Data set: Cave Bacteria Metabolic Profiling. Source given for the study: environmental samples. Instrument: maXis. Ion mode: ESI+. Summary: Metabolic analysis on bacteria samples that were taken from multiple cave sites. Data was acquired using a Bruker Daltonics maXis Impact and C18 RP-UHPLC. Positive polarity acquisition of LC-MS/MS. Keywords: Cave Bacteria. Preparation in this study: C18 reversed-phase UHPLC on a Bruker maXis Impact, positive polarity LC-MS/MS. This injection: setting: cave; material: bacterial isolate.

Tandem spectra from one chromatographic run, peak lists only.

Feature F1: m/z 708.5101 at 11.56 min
607.3893 100
551.3260 87
495.2648 77
663.4518 74
664.4545 45
608.3929 38
552.3314 33
496.2669 28
439.2022 13
665.4614 12

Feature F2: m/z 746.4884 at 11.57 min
607.3867 100
551.3261 92
495.2647 84
663.4520 73
552.3281 49
608.3923 46
664.4551 32
496.2700 22
609.3952 20
665.4598 12

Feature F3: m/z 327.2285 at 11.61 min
327.2278 100
215.8877 42
220.8681 40
233.8976 39
217.8867 25
115.9653 22
212.8850 21
261.8944 20
210.8841 19
230.8649 17

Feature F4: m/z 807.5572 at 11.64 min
807.5566 100
511.2849 17
805.5803 9
512.2805 6
551.3206 6
353.3022 5
631.5220 4
523.3193 4
483.2933 4
673.5394 4

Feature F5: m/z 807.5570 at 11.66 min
807.5560 100
511.2863 19
631.5186 6
512.2830 6
551.3196 6
552.3207 4
553.3240 4
85.1059 3
805.5731 3
103.0391 3

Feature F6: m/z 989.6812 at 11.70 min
989.6797 100
911.6205 20
447.2910 18
677.4536 18
175.1309 17
157.1004 15
737.5015 14
738.4705 14
186.1233 14
273.1983 13

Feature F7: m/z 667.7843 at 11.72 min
667.7870 100
467.2976 13
621.4146 13
313.2006 12
351.2224 12
371.2466 11
554.3765 10
389.2477 9
563.3823 8
380.2479 8

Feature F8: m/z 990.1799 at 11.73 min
990.1868 100
233.1747 17
679.4634 15
853.5731 11
737.4987 10
206.1379 9
447.2908 9
175.1327 8
117.0925 8
505.3293 8

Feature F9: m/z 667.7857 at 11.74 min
667.7864 100
447.2910 23
496.3308 21
389.2509 15
438.2794 12
505.3315 12
233.1749 11
371.2339 10
621.4149 10
496.8315 9

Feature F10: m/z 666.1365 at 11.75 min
447.2899 100
389.2473 95
331.2066 92
621.4226 87
505.3325 79
506.3428 70
523.4653 69
409.2670 67
410.2816 67
496.8182 64

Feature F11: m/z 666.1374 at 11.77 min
117.0935 100
505.3313 88
438.2851 84
447.2941 77
351.2259 76
389.2480 75
563.3764 69
621.4164 67
467.3078 61
523.4670 58

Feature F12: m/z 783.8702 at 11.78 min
783.8707 100
467.2993 30
186.1307 22
438.2911 19
467.8086 17
555.3657 17
679.4570 16
525.8467 14
389.2489 14
409.2730 13

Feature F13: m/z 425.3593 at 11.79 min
425.3585 100
184.9856 36
341.2026 29
130.9980 27
199.0274 26
423.2769 24
173.0131 23
158.9957 22
174.9899 22
189.0233 20

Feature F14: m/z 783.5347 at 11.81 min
783.5357 100
186.1254 34
496.3338 28
468.3138 27
438.2961 26
467.8199 25
495.3258 25
641.4224 24
175.1361 24
448.3014 21

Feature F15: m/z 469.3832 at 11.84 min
469.3824 100
467.5368 18
185.0130 16
213.0474 15
180.9858 13
339.1779 13
174.9924 11
181.0233 11
257.0472 11
201.0215 11

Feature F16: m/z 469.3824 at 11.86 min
469.3821 100
95.0836 17
191.0125 13
339.1815 13
81.0711 11
466.5282 11
156.9833 11
237.1134 11
213.0531 11
191.1771 10

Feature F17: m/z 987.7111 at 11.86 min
679.4514 100
505.3296 99
186.1243 96
621.4108 91
175.1313 90
853.5775 85
157.1255 82
389.2506 80
117.0894 77
737.4888 64

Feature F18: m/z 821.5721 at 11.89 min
821.5662 100
819.5951 25
539.3148 11
537.3076 10
540.3217 8
109.1034 7
371.2175 6
156.9325 6
397.2688 5
538.2968 5

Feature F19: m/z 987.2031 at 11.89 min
186.1239 100
99.0789 98
206.1381 93
505.3292 91
737.4970 82
157.1021 81
175.1313 76
117.0927 73
331.2238 69
621.4323 69

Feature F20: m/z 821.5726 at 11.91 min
821.5799 100
537.2954 20
819.5848 16
539.3137 14
538.3060 8
113.0227 7
151.1461 7
645.5315 7
524.3569 6
511.3349 6

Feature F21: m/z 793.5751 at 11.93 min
793.5746 100
511.3254 9
523.3248 9
327.2910 7
296.2392 5
496.3237 5
497.3155 5
512.3314 5
183.0643 5
340.2975 4

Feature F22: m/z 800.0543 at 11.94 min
327.2866 100
489.3391 41
665.4539 39
667.4626 39
253.2498 30
137.1324 25
201.0718 24
483.2303 22
591.5399 21
265.2502 21

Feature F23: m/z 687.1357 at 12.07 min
687.1382 100
685.4327 56
164.0076 22
409.2672 19
487.8178 14
524.3406 14
342.0161 14
437.2764 14
563.3702 14
496.3120 14

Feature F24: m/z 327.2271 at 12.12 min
327.2299 100
233.8981 39
220.8679 22
243.8828 22
245.8787 21
230.8736 19
228.8928 19
235.8977 19
192.8717 17
215.8891 15

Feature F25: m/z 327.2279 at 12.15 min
327.2284 100
192.8738 28
233.8994 25
325.2136 23
243.8871 22
215.8898 21
217.8842 21
228.8948 20
261.8962 17
230.8691 17

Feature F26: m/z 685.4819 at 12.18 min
679.4598 100
409.2685 95
447.2906 75
380.2386 75
525.3467 74
438.2859 71
467.8121 70
467.3060 62
117.0913 59
505.3286 57

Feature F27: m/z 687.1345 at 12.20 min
687.1309 100
685.4289 18
447.2912 18
438.2866 11
563.3816 8
186.1226 8
380.2451 8
679.4575 7
680.4654 7
496.3165 7

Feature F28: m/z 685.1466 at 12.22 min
380.2402 100
409.2594 90
438.2874 45
186.1211 41
447.2897 40
563.3771 40
351.2168 38
438.7926 38
371.2361 36
505.3322 36

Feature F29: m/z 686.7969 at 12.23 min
686.7990 100
409.2651 13
438.2841 11
467.3045 10
117.0908 9
447.2899 8
505.3309 8
679.4567 8
563.3733 6
313.1952 6

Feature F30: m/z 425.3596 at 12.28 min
425.3567 100
189.0079 28
185.0081 27
170.9927 25
158.9961 24
203.0168 23
181.0517 19
195.0720 16
191.0002 15
156.9767 14

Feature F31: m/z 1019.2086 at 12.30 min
1019.2031 100
679.4458 13
853.5757 12
175.1319 10
969.6581 10
117.0938 10
447.2927 9
186.1357 9
848.5846 9
564.3676 8

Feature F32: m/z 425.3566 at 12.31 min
425.3590 100
185.0115 19
176.9870 19
187.0107 16
161.9926 15
174.9955 15
156.9880 15
189.0015 15
159.0000 13
359.2078 13

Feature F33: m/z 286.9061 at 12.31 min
192.8735 100
115.9631 84
210.8810 73
228.8920 53
212.8780 49
217.8826 48
194.8700 47
202.8697 46
222.8704 43
204.8610 38

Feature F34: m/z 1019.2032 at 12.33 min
1019.2062 100
157.1084 18
737.4960 18
796.5375 13
371.2402 13
233.1790 13
87.0436 12
679.4647 12
177.1210 11
302.7089 10

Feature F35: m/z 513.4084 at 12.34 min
513.4057 100
256.2615 17
283.2602 11
343.2151 9
182.9940 9
169.0203 8
179.0069 8
259.1156 8
257.2713 7
228.2345 7

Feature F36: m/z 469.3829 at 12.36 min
469.3830 100
213.0443 26
337.1736 15
185.0091 14
86.0970 13
109.1096 12
339.1917 11
287.1780 10
172.9895 10
144.0014 10

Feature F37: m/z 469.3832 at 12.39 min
469.3849 100
86.0989 16
199.0091 15
157.0853 13
341.1732 12
297.3381 12
170.9979 12
466.5310 12
152.9991 11
397.9980 11

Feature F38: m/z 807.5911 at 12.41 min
807.5914 100
525.3319 14
523.3289 6
340.2903 6
99.0462 5
524.3281 4
219.1628 4
87.0495 4
195.0553 4
339.2971 4

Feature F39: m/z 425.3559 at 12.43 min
425.3560 100
189.0087 22
173.0103 19
172.9901 19
130.9978 14
157.0130 14
132.9972 12
183.0936 12
188.0105 12
158.9925 11

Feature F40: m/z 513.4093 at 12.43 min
513.4109 100
256.2632 19
284.2640 18
284.3051 16
283.2550 15
424.1867 11
211.0932 11
161.0336 10
274.2635 10
381.8043 10

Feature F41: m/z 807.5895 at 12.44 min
807.5928 100
525.3379 17
523.3274 11
803.8732 8
437.1820 6
326.2264 5
267.2687 5
199.1407 4
803.5587 4
149.1341 4

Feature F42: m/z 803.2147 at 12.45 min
803.2253 100
525.3365 23
389.2391 22
496.3121 20
554.3723 20
670.4600 19
641.9346 18
351.2278 18
340.2920 17
339.2812 16

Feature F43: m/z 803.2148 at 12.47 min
803.2111 100
438.2841 34
157.1041 24
799.4715 24
525.8409 23
622.4000 21
339.2784 20
738.4985 20
525.3427 19
800.4950 19

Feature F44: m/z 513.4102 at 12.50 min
513.4075 100
283.2621 27
511.2906 13
257.2607 11
255.0571 11
256.2646 11
343.1266 11
294.0427 10
343.2201 10
127.0588 10

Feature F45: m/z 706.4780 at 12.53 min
706.4808 100
612.4266 22
380.2549 21
438.2870 21
496.3263 20
400.7662 19
447.2928 18
554.3538 18
409.2949 17
496.8231 16

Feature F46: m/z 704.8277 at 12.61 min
313.1894 100
373.2370 86
380.2439 83
563.3665 75
175.1332 72
505.3356 68
186.1207 67
496.3264 59
233.1783 58
400.2535 57

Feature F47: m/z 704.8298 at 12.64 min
409.2673 100
467.3184 88
583.3918 79
621.4247 78
496.8318 72
389.2477 68
438.2948 68
380.7426 67
447.2892 67
680.4719 60

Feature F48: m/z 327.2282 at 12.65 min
327.2263 100
220.8694 23
233.8996 23
243.8849 21
230.8708 14
261.8963 12
238.8746 11
215.8880 10
118.9646 10
217.8872 10

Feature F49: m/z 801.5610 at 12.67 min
438.7927 100
496.3264 97
737.4972 76
371.2342 70
438.2801 69
117.0923 67
799.4883 67
525.8368 66
447.2815 62
351.2227 60

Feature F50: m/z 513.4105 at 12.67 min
513.4116 100
283.2611 15
256.2600 13
116.0666 9
186.9978 8
284.2594 8
385.1866 8
445.2298 8
197.1093 8
96.0815 7

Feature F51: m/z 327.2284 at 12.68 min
327.2263 100
325.2140 22
243.8826 21
233.8992 20
220.8662 17
261.8924 15
245.8803 14
115.9622 14
215.8878 13
216.8852 12

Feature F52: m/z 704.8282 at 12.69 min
447.2936 100
409.2644 77
679.4588 64
409.7675 57
467.8089 55
467.3024 51
438.2816 47
680.4557 46
117.0900 45
389.2475 44

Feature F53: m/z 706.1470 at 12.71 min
706.1449 100
389.2505 13
679.4476 10
438.2882 10
525.8494 10
505.3373 9
496.3279 9
186.1243 7
438.8108 7
447.2915 7

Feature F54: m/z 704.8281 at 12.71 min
409.2630 100
496.3220 79
389.2477 70
351.2216 61
447.2899 60
525.3402 58
467.3095 56
371.2387 48
215.1469 47
525.8516 46

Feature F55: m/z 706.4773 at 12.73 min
706.4780 100
117.0906 14
467.3048 13
409.2715 11
447.2902 9
438.2874 9
380.2442 9
679.4531 8
380.7448 8
496.3274 7

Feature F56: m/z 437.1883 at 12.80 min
437.1936 100
303.1134 28
172.9736 15
313.2676 15
183.0396 14
188.0349 13
331.1791 13
307.1832 13
116.9845 12
124.0876 12

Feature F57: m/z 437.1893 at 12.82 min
437.1877 100
325.2102 14
201.0456 11
198.9931 11
327.2198 11
223.0909 10
212.0355 10
408.1696 10
176.9277 10
243.0788 10

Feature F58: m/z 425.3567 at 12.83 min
425.3578 100
173.0103 32
189.0029 21
155.0291 20
118.9843 20
199.0216 19
377.2674 18
174.9895 16
341.1939 16
154.9957 15

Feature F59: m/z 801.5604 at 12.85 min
409.2670 100
799.4753 48
117.0947 42
795.5350 41
467.3058 41
351.2228 38
351.7331 36
186.1244 36
380.2501 30
175.1313 29

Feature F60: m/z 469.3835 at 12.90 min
469.3834 100
185.0109 12
269.0963 12
171.0000 12
213.0409 9
167.0360 9
203.0260 9
261.1347 9
138.0085 8
343.2073 8

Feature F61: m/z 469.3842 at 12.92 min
469.3826 100
185.0139 11
200.9930 10
107.9702 9
169.0534 8
467.5486 8
189.0089 7
427.0109 7
345.1098 7
227.0506 6

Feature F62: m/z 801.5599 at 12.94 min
186.1240 100
409.2628 92
496.3273 84
438.2942 52
117.0924 52
799.4713 46
795.5411 42
380.2486 39
641.4394 39
380.7415 35

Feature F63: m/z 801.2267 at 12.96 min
438.2839 100
467.3058 49
186.1220 42
795.5410 37
799.4745 36
117.0879 35
389.2398 35
438.7856 32
554.3630 29
679.4337 29

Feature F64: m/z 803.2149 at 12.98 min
803.2161 100
496.3244 29
496.8291 23
409.2661 19
467.2973 16
554.3611 16
505.3328 15
438.2867 14
737.5005 13
738.4982 13

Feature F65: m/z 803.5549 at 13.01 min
803.5464 100
409.2653 33
215.1427 29
186.1236 28
583.3779 27
157.1028 27
545.3774 25
467.8004 25
563.3568 24
157.1188 24

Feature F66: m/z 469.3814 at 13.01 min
469.3854 100
466.5259 16
145.0238 16
227.0598 15
467.5359 14
185.0069 13
199.0292 12
334.8045 12
265.1298 12
187.0112 11

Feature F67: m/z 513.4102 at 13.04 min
513.4082 100
283.2654 20
284.2878 20
257.2590 16
343.2183 14
290.1526 13
511.1913 11
449.3281 11
256.2630 11
89.0600 10

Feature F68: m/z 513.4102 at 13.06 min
513.4081 100
256.2621 25
327.2190 15
233.0745 14
219.2094 14
218.0896 14
375.1792 14
340.2749 13
328.2338 12
267.0589 12

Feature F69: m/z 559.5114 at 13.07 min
559.5109 100
557.4332 66
327.2135 19
340.1847 13
331.2170 13
343.2036 13
259.1118 13
377.2187 12
208.0283 12
343.2330 11

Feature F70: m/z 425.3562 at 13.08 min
425.3589 100
173.0081 20
156.9771 19
189.0015 18
126.9628 17
174.9905 16
158.9954 14
193.1192 13
120.9697 13
235.9998 11

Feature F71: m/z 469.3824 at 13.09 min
469.3795 100
185.0104 19
467.5350 15
297.1042 11
172.0543 11
174.9907 10
201.0341 9
90.9798 9
421.2677 9
100.0792 9

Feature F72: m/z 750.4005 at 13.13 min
709.3743 100
710.3795 54
711.3770 54
712.3781 20
693.3455 9

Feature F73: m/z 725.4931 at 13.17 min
725.4967 100
685.4266 33
380.2389 16
438.2813 15
438.7865 10
467.2966 10
313.1896 10
563.3799 10
79.0663 10
686.4432 9

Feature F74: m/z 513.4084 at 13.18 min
513.4038 100
256.2580 22
283.2643 14
343.2133 11
341.2104 10
287.2377 10
284.2627 9
488.4968 9
269.1613 9
299.2027 9

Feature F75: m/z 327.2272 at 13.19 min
327.2280 100
192.8717 25
215.8890 22
233.8978 20
235.8933 17
245.8841 15
115.9622 15
210.8840 12
230.8665 11
216.8904 11

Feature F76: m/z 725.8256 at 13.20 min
725.8245 100
685.4289 23
186.1209 21
467.3184 19
554.8750 16
99.0817 15
554.3895 14
525.3391 13
467.2909 13
467.8013 11

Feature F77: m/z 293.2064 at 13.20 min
115.9637 100
117.9594 56
229.9532 17
158.9598 16
133.9713 16
247.9713 15
80.9312 14
76.9331 14
150.1062 13
133.8441 12

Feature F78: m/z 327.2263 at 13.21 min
327.2263 100
215.8887 22
192.8715 20
115.9624 17
325.2091 16
202.8651 15
230.8937 14
118.9676 14
98.9616 13
212.8766 13

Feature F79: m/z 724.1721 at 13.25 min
438.2849 100
389.2442 87
685.4203 72
525.3405 68
467.3064 63
117.0917 53
679.4568 52
215.1434 45
380.2398 42
343.2179 41

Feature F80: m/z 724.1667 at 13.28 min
186.1238 100
685.4341 89
389.2477 78
117.0917 77
467.8136 76
244.1647 71
371.2558 66
583.8751 63
554.8777 61
467.3012 60

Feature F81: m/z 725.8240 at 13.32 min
725.8217 100
409.2603 11
525.3414 11
686.4311 10
380.2450 9
685.4167 8
447.2861 8
389.2563 8
467.3022 7
496.8179 7

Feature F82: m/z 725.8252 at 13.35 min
725.8283 100
351.2257 12
525.3458 10
685.4261 10
438.2792 9
117.0886 8
496.8347 8
680.4552 8
686.4392 8
209.1362 8

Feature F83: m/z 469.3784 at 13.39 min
469.3827 100
174.9866 13
301.2122 13
225.0033 11
211.0866 11
425.1149 11
189.0032 10
124.1249 10
339.1693 10
463.1683 9

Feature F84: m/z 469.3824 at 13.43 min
469.3825 100
421.2590 22
339.1822 15
301.2087 14
90.9721 13
171.0413 13
84.0506 13
145.9898 13
140.0708 12
466.5349 12

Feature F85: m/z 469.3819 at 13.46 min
469.3812 100
466.5164 14
339.1828 12
375.2401 10
301.2156 9
341.1769 9
183.0552 8
232.1010 8
466.5591 8
316.0981 8

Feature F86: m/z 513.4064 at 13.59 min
513.4063 100
283.2596 20
256.2606 11
346.1184 9
176.0348 9
445.0525 8
301.2157 8
181.9597 7
277.2167 7
295.1610 7

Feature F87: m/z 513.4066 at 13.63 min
513.4072 100
256.2640 26
329.2336 15
355.2603 13
283.2642 13
211.0896 12
309.1746 12
118.9731 11
185.0914 11
325.1849 11

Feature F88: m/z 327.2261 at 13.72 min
327.2228 100
115.9607 22
215.8887 18
325.2119 17
220.8677 15
217.8778 15
230.8887 13
233.8964 12
210.8800 11
116.9726 11

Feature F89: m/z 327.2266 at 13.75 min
327.2256 100
325.2108 23
217.8864 12
233.8964 11
230.8631 11
116.9725 10
215.8897 9
220.8649 9
192.8717 8
126.9668 8

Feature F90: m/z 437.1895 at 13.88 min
437.1853 100
327.2179 13
373.1845 13
303.1160 13
255.0992 12
210.0828 12
411.1697 12
313.1646 12
419.7426 11
123.0620 11

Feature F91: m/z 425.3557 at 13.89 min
425.3554 100
199.0241 19
170.9883 19
142.9960 18
181.0560 17
107.0817 11
423.2557 11
185.0063 11
132.9967 10
160.0029 10

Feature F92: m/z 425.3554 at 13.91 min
425.3577 100
98.9767 27
172.9900 17
181.0484 16
189.0061 15
202.1048 14
259.0925 14
140.9912 14
423.2249 12
259.2589 11

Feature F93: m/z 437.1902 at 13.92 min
437.1907 100
267.1063 15
435.3145 12
184.8914 10
187.0192 10
369.1625 10
255.1371 10
361.1972 10
311.1444 10
168.0522 9

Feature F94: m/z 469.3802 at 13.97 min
469.3824 100
466.5274 28
391.3392 12
242.8368 11
132.1067 11
213.0839 10
287.1735 10
184.8915 10
191.0366 9
318.2829 9
